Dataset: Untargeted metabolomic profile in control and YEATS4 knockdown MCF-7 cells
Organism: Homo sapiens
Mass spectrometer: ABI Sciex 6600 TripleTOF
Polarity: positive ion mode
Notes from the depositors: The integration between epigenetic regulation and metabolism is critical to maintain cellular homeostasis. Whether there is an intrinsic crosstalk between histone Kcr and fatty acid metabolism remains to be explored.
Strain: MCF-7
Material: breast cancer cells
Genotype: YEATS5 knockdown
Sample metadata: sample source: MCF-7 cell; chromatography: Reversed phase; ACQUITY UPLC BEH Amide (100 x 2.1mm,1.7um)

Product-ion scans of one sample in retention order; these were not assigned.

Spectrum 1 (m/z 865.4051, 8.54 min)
70.0643; 50,
83.8936; 50,
340.2025; 50,
379.6780; 50,
461.8090; 50,
462.8516; 50,
607.8064; 50,
781.5500; 100,
782.0020; 100,
785.7281; 100

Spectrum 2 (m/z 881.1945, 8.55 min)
173.1474; 50,
254.1237; 50,
321.7370; 50,
392.1426; 50,
487.7188; 50,
498.4382; 50,
780.1010; 100,
781.7347; 100,
865.4155; 100,
865.8042; 100

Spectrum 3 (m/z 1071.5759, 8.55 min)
536.8264; 67,
582.2374; 67,
781.7269; 100,
782.0098; 67,
785.8187; 67,
789.5460; 67,
863.6676; 67,
865.6926; 67,
898.4059; 67,
975.9340; 67

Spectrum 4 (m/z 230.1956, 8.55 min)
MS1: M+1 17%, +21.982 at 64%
56.0534; 6,
70.0655; 8,
80.0512; 6,
82.0694; 14,
84.0817; 84,
98.1000; 19,
100.0824; 8,
142.0896; 100,
144.1103; 14,
175.1262; 8

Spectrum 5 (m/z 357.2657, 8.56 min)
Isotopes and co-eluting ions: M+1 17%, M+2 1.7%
70.0666; 10,
72.0819; 16,
84.0830; 15,
124.0810; 8,
142.0912; 18,
152.0742; 5,
170.0839; 5,
229.1617; 15,
242.1567; 7,
357.2654; 100

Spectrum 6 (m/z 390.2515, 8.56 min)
61.9179; 10,
70.0702; 10,
72.0855; 10,
74.0968; 15,
84.0894; 10,
129.1475; 15,
142.0862; 15,
229.1638; 30,
357.2628; 100,
373.2266; 15

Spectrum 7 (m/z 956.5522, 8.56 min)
153.8820; 100,
202.2451; 50,
226.9989; 50,
230.8625; 50,
232.0171; 50,
249.8716; 50,
256.3015; 50,
378.3128; 100,
418.0320; 100,
692.5137; 100

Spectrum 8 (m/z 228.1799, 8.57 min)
60.0859; 33,
64.0739; 67,
70.0701; 100,
83.0654; 67,
84.9511; 33,
86.0622; 33,
94.0721; 33,
95.0643; 67,
96.0452; 67,
169.9665; 67

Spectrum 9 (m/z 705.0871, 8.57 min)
70.0666; 67,
72.0795; 67,
104.0577; 67,
149.0786; 33,
184.1211; 67,
187.1465; 100,
373.2019; 67,
542.3791; 67,
603.0513; 67,
662.0921; 67

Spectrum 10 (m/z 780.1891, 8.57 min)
56.0513; 40,
70.0654; 100,
72.0795; 40,
84.0455; 40,
86.0975; 40,
102.0589; 40,
104.0605; 60,
129.1043; 60,
201.1313; 40,
260.1110; 80

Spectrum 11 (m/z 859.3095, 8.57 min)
86.1001; 50,
260.1042; 50,
667.3278; 50,
682.4058; 50,
690.4030; 50,
771.5513; 50,
778.4527; 50,
780.0141; 75,
817.4822; 75,
817.7354; 100

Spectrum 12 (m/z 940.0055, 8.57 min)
303.8134; 12,
436.9791; 24,
495.2895; 24,
671.8445; 24,
814.4514; 24,
859.6077; 100,
859.7932; 59,
859.8962; 35,
884.3074; 24,
939.9928; 59

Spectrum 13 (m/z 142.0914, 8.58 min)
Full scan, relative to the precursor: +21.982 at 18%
41.0414; 16,
42.0332; 16,
43.0193; 32,
44.0504; 100,
45.0004; 16,
52.9167; 16,
55.0572; 16,
56.0513; 16,
69.0469; 32,
83.0014; 32

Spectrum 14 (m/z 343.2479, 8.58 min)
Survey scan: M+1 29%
58.0682; 44,
60.0816; 13,
70.0654; 17,
84.0855; 21,
100.0795; 25,
128.0716; 73,
169.1393; 13,
215.1518; 17,
240.2402; 17,
343.2497; 100

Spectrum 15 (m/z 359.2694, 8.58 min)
58.0757; 8,
71.0689; 8,
72.0843; 8,
73.0864; 8,
84.0829; 19,
86.1014; 8,
184.0811; 29,
185.0835; 21,
342.1076; 12,
359.2656; 100

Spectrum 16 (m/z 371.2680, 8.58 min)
70.0666; 31,
71.0867; 31,
83.0487; 15,
84.0842; 15,
101.0632; 31,
111.0453; 62,
129.0564; 100,
150.9704; 15,
184.0811; 15,
215.1456; 15

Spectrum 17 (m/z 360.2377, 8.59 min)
72.0808; 80,
85.0303; 40,
88.0423; 40,
95.8870; 40,
97.0299; 40,
184.0833; 60,
186.0793; 80,
214.9564; 60,
272.1354; 80,
343.2163; 100

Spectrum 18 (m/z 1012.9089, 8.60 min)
114.9851; 23,
147.1172; 23,
179.7803; 23,
218.8205; 23,
251.1976; 23,
265.2934; 23,
330.9350; 23,
993.5576; 58,
993.7393; 35,
1012.9030; 100

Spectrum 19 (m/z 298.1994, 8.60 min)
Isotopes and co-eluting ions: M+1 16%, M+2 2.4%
121.0797; 4,
136.0688; 8,
136.9374; 6,
165.1009; 10,
166.1083; 20,
178.1015; 16,
193.1190; 82,
194.1007; 8,
195.1358; 6,
239.1244; 100

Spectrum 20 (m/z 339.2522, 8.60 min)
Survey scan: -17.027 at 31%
46.0673; 14,
84.0418; 14,
86.0937; 14,
166.1065; 27,
184.0814; 100,
193.1229; 27,
195.1358; 27,
239.1179; 55,
256.9861; 27,
280.1832; 27

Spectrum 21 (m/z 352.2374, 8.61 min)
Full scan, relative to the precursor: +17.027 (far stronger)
46.0673; 67,
70.9577; 33,
76.9054; 33,
87.0443; 33,
101.0563; 33,
118.0723; 33,
184.0795; 67,
186.0276; 67,
236.9345; 67,
243.0522; 100

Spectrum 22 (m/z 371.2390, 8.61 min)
57.0702; 39,
59.0696; 19,
71.0891; 19,
83.0604; 19,
84.0818; 19,
100.0740; 19,
101.0648; 64,
111.0499; 48,
126.0930; 19,
129.0566; 100

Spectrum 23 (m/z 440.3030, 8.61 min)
56.0356; 15,
97.0340; 15,
99.0811; 30,
101.0620; 15,
103.0810; 15,
123.0579; 30,
173.0865; 30,
285.1878; 30,
320.0028; 30,
440.2999; 100

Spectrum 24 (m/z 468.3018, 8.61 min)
66.9529; 25,
73.9868; 25,
77.0299; 25,
136.0688; 100,
152.0622; 50,
211.2145; 50,
296.8775; 50,
348.0788; 75,
421.2481; 50,
440.3088; 50

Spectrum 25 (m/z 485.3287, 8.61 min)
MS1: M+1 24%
72.0832; 2,
142.0847; 1,
152.0709; 1,
280.1667; 2,
339.2521; 7,
357.2604; 3,
409.2263; 2,
426.2530; 2,
468.3012; 2,
485.3261; 100

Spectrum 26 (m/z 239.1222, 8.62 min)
45.0345; 9,
59.0535; 9,
70.0668; 9,
72.0857; 9,
97.0009; 9,
98.9777; 100,
122.0902; 9,
136.9342; 13,
148.0393; 13,
193.1153; 13

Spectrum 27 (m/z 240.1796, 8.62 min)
45.0354; 100,
59.0502; 50,
69.0716; 50,
73.0302; 75,
82.0683; 50,
98.9763; 50,
110.0777; 50,
112.0773; 75,
124.0421; 50,
180.9791; 75

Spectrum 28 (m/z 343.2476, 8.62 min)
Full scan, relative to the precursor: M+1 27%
58.0662; 37,
60.0850; 6,
70.0668; 11,
84.0831; 36,
100.0783; 51,
128.0719; 56,
129.1046; 9,
156.0692; 23,
215.1503; 14,
343.2479; 100

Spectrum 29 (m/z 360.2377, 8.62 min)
70.0197; 50,
72.0857; 50,
98.9875; 50,
115.0772; 50,
163.0794; 50,
184.0777; 50,
186.0833; 50,
214.9586; 50,
272.1288; 100,
289.1629; 50

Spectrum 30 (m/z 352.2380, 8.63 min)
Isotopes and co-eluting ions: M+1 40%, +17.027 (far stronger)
46.0683; 31,
60.0567; 15,
84.0844; 31,
102.0932; 31,
130.0869; 15,
144.8150; 15,
184.0835; 31,
186.0277; 31,
204.0844; 31,
352.2342; 100

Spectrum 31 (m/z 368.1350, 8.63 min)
50.9812; 50,
59.0632; 50,
80.0338; 50,
81.9105; 50,
91.8973; 100,
101.0592; 100,
177.1540; 100,
184.0777; 100,
195.1517; 100,
244.1668; 100

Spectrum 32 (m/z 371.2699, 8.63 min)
57.0703; 34,
70.0656; 50,
71.0868; 34,
84.0857; 50,
101.0621; 50,
111.0486; 84,
128.1101; 34,
129.0583; 100,
136.0656; 34,
181.1020; 34

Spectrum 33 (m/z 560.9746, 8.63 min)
69.8904; 50,
123.9702; 50,
129.0918; 50,
136.0706; 50,
138.0548; 50,
144.0617; 50,
156.0885; 50,
168.0741; 50,
186.0853; 100,
371.2777; 100

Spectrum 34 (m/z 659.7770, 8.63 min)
70.0656; 100,
86.0990; 67,
87.1060; 33,
102.0620; 67,
136.0574; 33,
144.0718; 33,
149.0756; 33,
157.0997; 33,
186.0910; 33,
187.1488; 33

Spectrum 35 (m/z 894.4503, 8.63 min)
199.0643; 100,
204.0864; 100,
267.8567; 100,
269.8338; 100,
336.3337; 100,
345.1670; 100,
368.9957; 100,
374.9697; 100,
429.9288; 100,
430.0891; 100

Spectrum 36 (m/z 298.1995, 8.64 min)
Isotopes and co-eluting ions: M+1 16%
136.0656; 6,
136.9358; 4,
165.0938; 14,
166.1030; 25,
176.0874; 4,
178.1035; 26,
193.1172; 100,
194.1027; 11,
195.1281; 9,
239.1224; 96

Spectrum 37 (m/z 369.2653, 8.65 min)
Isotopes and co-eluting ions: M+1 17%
58.0673; 3,
84.0831; 17,
116.1121; 2,
128.1100; 2,
144.1055; 2,
241.1630; 14,
258.1862; 1,
296.2073; 1,
324.2076; 1,
369.2655; 100

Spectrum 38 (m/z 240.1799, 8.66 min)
45.0354; 100,
57.0342; 66,
58.0662; 100,
69.0727; 66,
73.0302; 100,
89.0594; 66,
98.9777; 100,
99.9813; 100,
162.9520; 100,
194.1185; 100

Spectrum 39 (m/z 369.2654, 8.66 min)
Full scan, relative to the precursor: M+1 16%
58.0651; 4,
84.0818; 15,
116.1091; 2,
128.1101; 1,
144.1072; 1,
241.1653; 12,
258.1886; 1,
296.2050; 1,
324.1975; 2,
369.2657; 100

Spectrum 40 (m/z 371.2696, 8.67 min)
71.0856; 8,
84.0805; 26,
101.0621; 18,
111.0471; 20,
129.0599; 23,
241.1674; 14,
242.1681; 7,
243.1707; 10,
369.2657; 100,
371.2695; 96

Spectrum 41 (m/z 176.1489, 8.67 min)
60.0567; 19,
61.0551; 6,
70.0668; 94,
71.0702; 100,
72.0546; 3,
73.0854; 3,
84.0831; 10,
85.0874; 10,
117.0758; 6,
131.1019; 5

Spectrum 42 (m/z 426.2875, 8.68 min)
70.0656; 5,
71.0714; 9,
84.0818; 3,
97.0299; 11,
101.0606; 3,
111.0841; 3,
122.0747; 8,
123.0783; 5,
136.0640; 100,
426.2852; 20

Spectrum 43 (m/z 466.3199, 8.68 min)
104.1081; 10,
118.0831; 10,
136.0656; 10,
141.8202; 10,
169.8551; 10,
173.1495; 10,
200.9345; 10,
215.0926; 10,
426.2852; 16,
466.3207; 100

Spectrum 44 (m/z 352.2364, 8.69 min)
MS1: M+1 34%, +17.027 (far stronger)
46.0654; 100,
70.0667; 78,
74.0993; 78,
84.0844; 61,
101.0564; 61,
141.0965; 61,
184.0796; 78,
186.0258; 100,
241.1652; 78,
334.1773; 78

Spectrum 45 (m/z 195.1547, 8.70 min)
44.0496; 67,
45.0354; 100,
71.9449; 67,
83.0617; 100,
95.0686; 67,
99.0141; 67,
118.9245; 67,
121.0412; 67,
133.0416; 67,
136.9325; 100

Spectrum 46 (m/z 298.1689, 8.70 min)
136.0656; 5,
136.9342; 6,
148.0939; 5,
165.0956; 10,
166.1012; 15,
178.1035; 27,
193.1152; 100,
194.1028; 7,
195.1281; 6,
239.1224; 89

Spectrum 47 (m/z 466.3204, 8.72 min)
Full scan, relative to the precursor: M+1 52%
46.0674; 4,
70.0680; 4,
84.0857; 4,
136.0641; 4,
200.9386; 4,
223.1432; 6,
343.0320; 5,
351.2512; 5,
369.2659; 5,
466.3180; 100

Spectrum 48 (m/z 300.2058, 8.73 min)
45.0382; 66,
71.0868; 66,
83.0924; 66,
89.0620; 66,
107.0902; 66,
109.1022; 66,
135.1229; 66,
154.9369; 66,
193.1210; 66,
214.9626; 100

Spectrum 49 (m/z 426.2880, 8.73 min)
40.9695; 3,
42.0351; 3,
84.0831; 8,
97.0313; 8,
122.0793; 5,
123.0844; 6,
136.0655; 100,
184.1253; 3,
250.0985; 3,
426.2908; 58

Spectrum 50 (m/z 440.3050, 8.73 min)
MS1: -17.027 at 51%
87.0430; 20,
116.0727; 20,
152.9005; 20,
169.0958; 20,
206.0606; 20,
265.2683; 20,
303.1677; 20,
310.1619; 20,
320.9489; 20,
440.3030; 100

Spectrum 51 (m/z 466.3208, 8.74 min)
70.0691; 3,
84.0844; 5,
223.1409; 4,
267.1646; 3,
300.7232; 3,
343.0264; 4,
351.2508; 7,
368.0350; 4,
369.2601; 5,
466.3205; 100

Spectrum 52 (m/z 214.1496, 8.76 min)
41.0379; 20,
56.0514; 30,
56.9684; 20,
58.0673; 100,
59.0621; 20,
67.0577; 69,
84.0806; 71,
93.0460; 30,
108.0596; 30,
110.0747; 66

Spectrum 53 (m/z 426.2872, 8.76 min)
43.0204; 3,
84.0844; 4,
97.0327; 15,
122.0747; 5,
123.0798; 6,
136.0640; 94,
250.1009; 4,
305.0034; 4,
351.2537; 5,
426.2911; 100

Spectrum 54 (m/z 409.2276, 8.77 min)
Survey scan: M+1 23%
72.0833; 68,
84.0818; 66,
112.1130; 29,
129.1413; 66,
146.1677; 56,
184.0491; 23,
202.0617; 80,
226.1193; 23,
289.1820; 100,
347.2249; 23

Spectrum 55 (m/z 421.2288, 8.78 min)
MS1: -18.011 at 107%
57.8961; 16,
71.0857; 16,
72.0845; 16,
130.0725; 40,
231.1406; 24,
256.1782; 24,
289.1318; 24,
306.1605; 24,
360.2074; 32,
377.2372; 100

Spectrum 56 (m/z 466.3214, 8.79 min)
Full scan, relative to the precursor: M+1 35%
49.9459; 2,
58.0063; 2,
70.0668; 2,
84.0844; 3,
223.1368; 2,
240.1820; 2,
345.0233; 2,
351.2510; 3,
369.2603; 7,
466.3177; 100

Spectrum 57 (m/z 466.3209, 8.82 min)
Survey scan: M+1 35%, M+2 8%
58.0694; 2,
70.0668; 2,
84.0844; 6,
223.1411; 2,
240.1777; 2,
320.0081; 2,
323.2620; 2,
351.2458; 8,
369.2685; 4,
466.3209; 100

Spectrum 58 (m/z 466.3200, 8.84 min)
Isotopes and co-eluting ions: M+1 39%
58.0673; 1,
84.0832; 3,
126.0948; 1,
128.1181; 1,
223.1411; 4,
240.1843; 2,
344.0401; 1,
351.2565; 5,
369.2578; 5,
466.3210; 100

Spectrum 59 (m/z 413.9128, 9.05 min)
46.0673; 21,
70.0667; 100,
84.0443; 26,
102.0533; 21,
136.0654; 75,
187.0755; 16,
247.1046; 21,
248.0865; 21,
265.1124; 21,
354.8576; 26

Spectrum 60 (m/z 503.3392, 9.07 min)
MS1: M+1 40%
58.0661; 6,
71.0548; 6,
86.0206; 6,
93.0988; 6,
97.0326; 6,
100.0810; 6,
169.1030; 10,
354.0745; 16,
375.2413; 12,
503.3387; 100

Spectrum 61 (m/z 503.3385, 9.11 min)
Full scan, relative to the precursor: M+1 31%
58.0672; 2,
86.0963; 2,
100.0768; 10,
117.1061; 2,
169.1067; 3,
228.1758; 4,
354.0852; 4,
357.2285; 3,
375.2415; 10,
503.3421; 100

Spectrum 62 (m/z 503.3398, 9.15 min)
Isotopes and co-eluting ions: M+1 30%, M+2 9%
58.0662; 1,
100.0769; 9,
117.1032; 1,
127.0909; 1,
169.0995; 4,
228.1781; 5,
298.1479; 1,
375.2363; 11,
444.2607; 2,
503.3394; 100

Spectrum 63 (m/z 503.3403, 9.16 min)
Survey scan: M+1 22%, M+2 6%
58.0662; 2,
100.0783; 11,
117.1092; 1,
129.1062; 1,
169.1013; 3,
228.1823; 4,
354.0749; 2,
375.2390; 7,
444.2637; 2,
503.3425; 100

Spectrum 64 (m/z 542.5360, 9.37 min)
46.0673; 100,
90.0088; 39,
91.9700; 39,
136.0720; 61,
252.7859; 61,
346.4131; 61,
361.2800; 61,
420.9049; 61,
422.8996; 61,
429.0604; 61

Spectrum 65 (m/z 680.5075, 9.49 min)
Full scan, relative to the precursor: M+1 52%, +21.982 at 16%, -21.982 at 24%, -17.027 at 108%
114.0135; 7,
116.0029; 7,
118.9580; 7,
125.0283; 7,
186.1883; 7,
199.9909; 7,
218.2156; 7,
551.3478; 15,
607.4180; 47,
663.4851; 100

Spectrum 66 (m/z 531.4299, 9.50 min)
95.0027; 10,
96.0452; 10,
98.1362; 10,
105.0017; 100,
107.9659; 10,
123.0156; 10,
138.0793; 10,
149.9293; 10,
184.0811; 50,
345.2288; 16

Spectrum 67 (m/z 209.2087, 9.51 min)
50.9149; 33,
119.0899; 33,
137.0639; 33,
146.0638; 33,
153.1436; 33,
168.1393; 33,
189.0605; 33,
193.1500; 67,
194.1592; 100,
207.0621; 33

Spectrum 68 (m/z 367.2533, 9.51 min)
91.0369; 6,
91.9173; 6,
118.8982; 6,
122.0247; 6,
138.0677; 6,
147.1204; 6,
167.0694; 6,
176.1486; 100,
190.0957; 12,
244.1596; 31

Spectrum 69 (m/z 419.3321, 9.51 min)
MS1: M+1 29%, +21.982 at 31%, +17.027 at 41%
57.0733; 17,
71.0879; 100,
85.1041; 72,
128.0176; 9,
134.1655; 9,
148.8728; 9,
149.0272; 98,
151.8108; 9,
176.1580; 17,
268.0654; 17

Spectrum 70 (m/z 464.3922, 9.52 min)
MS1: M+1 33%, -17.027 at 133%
46.0663; 100,
57.0755; 50,
71.0867; 50,
129.0804; 25,
136.1030; 25,
147.0846; 25,
149.0255; 50,
252.0823; 50,
342.0349; 50,
343.0285; 100

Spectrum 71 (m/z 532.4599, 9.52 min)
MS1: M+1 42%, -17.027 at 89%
55.0197; 8,
73.0324; 8,
89.0154; 8,
105.0046; 8,
115.0226; 12,
143.0191; 100,
161.0342; 12,
247.9934; 8,
329.2265; 22,
343.0311; 8

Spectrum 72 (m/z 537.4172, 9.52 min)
147.0710; 7,
281.0657; 20,
282.0632; 11,
282.2946; 7,
326.9914; 7,
370.8897; 7,
415.0431; 7,
416.0573; 14,
504.1300; 11,
537.4157; 100

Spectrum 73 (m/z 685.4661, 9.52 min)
221.0858; 15,
282.0774; 15,
296.1197; 15,
341.0298; 15,
355.0904; 15,
429.1006; 23,
430.1056; 23,
459.7574; 15,
537.4157; 23,
685.4713; 100

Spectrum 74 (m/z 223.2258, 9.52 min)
50.0402; 14,
58.9109; 14,
67.9559; 14,
82.9489; 14,
88.0238; 100,
134.0336; 43,
138.9625; 29,
149.0341; 29,
218.7766; 29,
223.2266; 43

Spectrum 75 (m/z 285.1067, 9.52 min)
48.9310; 50,
59.0523; 50,
80.9085; 50,
84.0443; 50,
88.0185; 50,
136.0604; 50,
148.8540; 50,
204.7872; 50,
241.0731; 100,
253.0740; 100

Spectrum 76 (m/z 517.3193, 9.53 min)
52.9137; 50,
90.9766; 100,
103.1037; 50,
106.9723; 50,
250.7497; 50,
253.8414; 50,
434.3627; 50,
450.8035; 50,
456.9052; 50,
469.9626; 50

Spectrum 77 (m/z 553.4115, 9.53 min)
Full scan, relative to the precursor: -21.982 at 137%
51.9723; 33,
149.0632; 33,
183.9705; 33,
228.9702; 33,
263.2050; 33,
267.8607; 33,
313.1958; 100,
497.8514; 67,
518.4360; 67,
553.4058; 100

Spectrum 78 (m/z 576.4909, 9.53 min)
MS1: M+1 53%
44.0346; 67,
105.0060; 67,
143.0527; 33,
152.0360; 33,
159.0394; 33,
169.1960; 33,
180.9314; 67,
188.9349; 33,
531.4216; 100,
553.4256; 67

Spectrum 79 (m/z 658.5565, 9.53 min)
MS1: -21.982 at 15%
151.0689; 25,
151.9754; 25,
153.0201; 25,
154.2011; 25,
196.0653; 25,
197.0130; 25,
212.2408; 25,
223.0461; 25,
481.8271; 50,
497.4125; 100

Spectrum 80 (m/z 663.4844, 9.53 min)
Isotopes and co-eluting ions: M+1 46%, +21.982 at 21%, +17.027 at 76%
136.0686; 12,
232.0898; 8,
428.0504; 24,
439.2148; 8,
495.2834; 32,
524.0864; 16,
542.0880; 12,
551.3579; 66,
607.4182; 100,
663.4816; 98

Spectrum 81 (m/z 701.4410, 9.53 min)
102.1086; 20,
115.8713; 10,
159.1706; 10,
160.1935; 10,
167.8205; 10,
396.3784; 20,
551.3711; 20,
607.4147; 41,
663.4889; 31,
701.4438; 100

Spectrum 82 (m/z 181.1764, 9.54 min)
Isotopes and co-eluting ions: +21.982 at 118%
54.9874; 16,
56.9428; 4,
57.0733; 4,
69.0399; 4,
71.9543; 4,
79.0434; 4,
83.0961; 4,
98.9774; 100,
124.1122; 8,
152.0810; 8

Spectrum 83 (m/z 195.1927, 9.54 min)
45.0353; 11,
69.8844; 11,
93.0593; 11,
96.0727; 11,
98.9816; 22,
109.0770; 11,
123.0998; 11,
149.0271; 22,
179.1625; 22,
195.1924; 100

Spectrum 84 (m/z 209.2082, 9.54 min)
67.0471; 33,
70.0677; 33,
92.0966; 33,
106.0729; 33,
108.0418; 33,
118.0492; 33,
153.1418; 67,
193.1519; 67,
194.1571; 100,
195.1905; 100

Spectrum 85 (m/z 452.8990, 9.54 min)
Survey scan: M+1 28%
209.1888; 50,
222.0417; 50,
253.1253; 50,
254.1011; 50,
320.8500; 50,
335.8974; 50,
338.9099; 50,
356.1291; 50,
356.9039; 100,
377.4218; 50

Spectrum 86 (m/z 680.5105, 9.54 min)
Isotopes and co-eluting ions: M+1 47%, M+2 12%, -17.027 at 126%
46.9182; 2,
295.2399; 2,
495.3082; 3,
551.3444; 11,
584.7795; 2,
607.4144; 29,
663.4813; 100

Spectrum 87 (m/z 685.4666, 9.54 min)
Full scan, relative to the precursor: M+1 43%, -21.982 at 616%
221.1003; 17,
356.0866; 43,
429.1034; 34,
430.0995; 52,
450.0278; 17,
551.3675; 17,
605.9398; 17,
607.3936; 34,
663.4849; 91,
685.4672; 100

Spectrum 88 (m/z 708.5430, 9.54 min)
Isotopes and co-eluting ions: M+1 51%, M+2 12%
46.0672; 3,
495.2957; 5,
551.3510; 6,
607.4109; 29,
663.4813; 100,
708.5483; 15

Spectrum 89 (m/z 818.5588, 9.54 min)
110.0730; 13,
154.8771; 6,
156.0810; 100,
159.1297; 6,
178.0618; 6,
178.2269; 6,
551.3510; 13,
607.4247; 13,
663.4777; 59,
708.5221; 19

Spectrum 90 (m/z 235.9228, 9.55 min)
94.9972; 33,
97.0754; 33,
122.0666; 33,
136.0685; 33,
137.1082; 33,
144.0511; 33,
148.1227; 33,
153.8748; 33,
181.8815; 33,
209.8784; 100

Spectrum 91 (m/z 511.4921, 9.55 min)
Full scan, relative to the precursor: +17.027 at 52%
74.9569; 100,
113.8934; 100,
205.8524; 100,
222.9347; 100,
265.0046; 100,
316.0549; 86,
316.1873; 86,
357.8471; 100,
358.1821; 100,
458.5165; 100

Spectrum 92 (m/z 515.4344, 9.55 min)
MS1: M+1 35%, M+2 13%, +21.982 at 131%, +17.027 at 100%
54.8915; 25,
55.0145; 25,
103.8599; 25,
111.8539; 25,
143.0207; 100,
147.8132; 25,
180.0194; 25,
362.3380; 25,
377.2226; 25,
464.4641; 25

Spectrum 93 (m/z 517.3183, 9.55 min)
57.0691; 20,
57.9173; 20,
145.0227; 20,
161.0537; 20,
175.9714; 20,
212.9435; 20,
219.1591; 20,
244.0519; 20,
515.7066; 40,
517.3228; 100

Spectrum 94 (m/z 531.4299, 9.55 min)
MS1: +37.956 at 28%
92.9536; 100,
105.0074; 100,
177.0450; 100,
191.0637; 100,
216.1796; 100,
224.1555; 100,
228.2263; 100,
273.2141; 100,
310.0202; 100,
323.9816; 100

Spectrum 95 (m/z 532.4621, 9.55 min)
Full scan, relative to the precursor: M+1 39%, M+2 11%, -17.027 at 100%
55.0186; 13,
71.0748; 4,
73.0312; 4,
89.0114; 17,
115.0256; 13,
143.0207; 100,
161.0287; 30,
271.7873; 8,
329.2289; 17,
375.3987; 8

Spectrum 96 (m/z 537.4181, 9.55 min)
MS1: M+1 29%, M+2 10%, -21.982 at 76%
143.0241; 8,
161.0359; 8,
281.0679; 8,
282.0654; 12,
299.3107; 8,
329.2289; 8,
342.0269; 12,
416.0599; 8,
439.6653; 8,
537.4122; 100

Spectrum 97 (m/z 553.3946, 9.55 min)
132.9327; 20,
160.8522; 20,
221.0815; 20,
224.0756; 20,
252.7207; 20,
281.0467; 20,
281.3083; 20,
313.2031; 20,
440.0249; 40,
537.4285; 100

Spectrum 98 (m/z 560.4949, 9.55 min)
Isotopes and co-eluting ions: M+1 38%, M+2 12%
46.0653; 100,
130.0529; 7,
139.1066; 7,
143.0157; 13,
149.9413; 7,
154.9996; 7,
171.1723; 7,
181.8133; 7,
269.2701; 13,
329.2238; 13

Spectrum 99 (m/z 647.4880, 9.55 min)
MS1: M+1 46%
57.0701; 3,
147.1186; 1,
167.1602; 1,
168.8433; 3,
174.1603; 1,
182.0597; 1,
183.8561; 1,
253.1096; 3,
351.3106; 3,
647.4845; 100

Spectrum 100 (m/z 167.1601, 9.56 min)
42.9714; 43,
81.0388; 50,
82.0502; 50,
84.9991; 50,
94.0694; 100,
104.0792; 50,
107.0653; 50,
108.0871; 50,
110.1069; 50,
122.0589; 50
